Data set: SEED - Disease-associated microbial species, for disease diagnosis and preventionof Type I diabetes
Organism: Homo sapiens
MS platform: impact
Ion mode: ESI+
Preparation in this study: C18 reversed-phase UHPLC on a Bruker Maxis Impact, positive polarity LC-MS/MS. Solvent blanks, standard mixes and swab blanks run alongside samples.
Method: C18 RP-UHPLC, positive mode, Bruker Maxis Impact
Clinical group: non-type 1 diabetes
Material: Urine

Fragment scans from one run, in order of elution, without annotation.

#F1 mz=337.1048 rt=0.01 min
337.1059	44
312.9296	23
294.9185	24
276.9736	23
258.9629	100
250.9395	59
232.9278	39
222.9444	23
214.9180	23
158.9279	20

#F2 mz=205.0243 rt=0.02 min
181.0126	10
174.9844	28
163.0019	26
144.9919	31
135.0068	24
120.9804	9
116.9968	37
102.9707	22
98.9873	56
84.9608	100

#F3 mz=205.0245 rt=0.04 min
184.9698	15
174.9850	30
163.0028	26
156.9749	18
144.9916	21
135.0079	17
116.9970	28
102.9719	21
98.9873	37
84.9603	100

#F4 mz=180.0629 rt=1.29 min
106.0370	6
105.0334	100
95.0482	21
77.0387	16

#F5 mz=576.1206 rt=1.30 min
416.0781	20
415.0757	100
397.0650	40
345.1073	26
327.0976	24
272.0394	30
254.0299	99
236.0193	44
228.0508	23
210.0407	24

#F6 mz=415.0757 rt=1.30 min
325.0574	35
272.0416	32
254.0301	78
237.0694	79
236.0204	47
228.0500	62
210.0401	87
192.0303	42
162.0396	88
136.0597	100

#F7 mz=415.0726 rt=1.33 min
281.0923	33
254.0292	59
237.0684	52
228.0486	46
210.0396	76
202.0441	36
192.0293	40
162.0373	69
136.0582	100
105.0325	33

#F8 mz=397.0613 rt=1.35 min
272.0371	18
254.0273	66
236.0165	35
229.0512	10
228.0482	74
218.0084	15
210.0384	100
192.0279	68
174.0178	22
105.0312	11

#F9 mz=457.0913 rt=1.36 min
415.0714	24
397.0608	15
327.0907	12
272.0378	29
254.0271	100
236.0168	42
228.0484	52
218.0066	13
210.0387	57
192.0280	34

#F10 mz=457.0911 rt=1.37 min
415.0710	29
397.0597	14
272.0368	33
254.0266	100
236.0164	42
228.0479	53
218.0067	22
210.0384	60
192.0279	35
174.0176	13

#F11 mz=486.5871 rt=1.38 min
472.0282	8
471.0231	44
453.0155	32
383.0751	7
296.0461	9
254.0266	12
180.0818	19
180.0602	25
106.0341	18
105.0313	100

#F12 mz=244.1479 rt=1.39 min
188.0644	24
185.0740	6
170.0547	7
146.0558	57
144.0973	6
144.0771	22
142.0617	5
118.0619	23
105.0320	16
85.0270	100
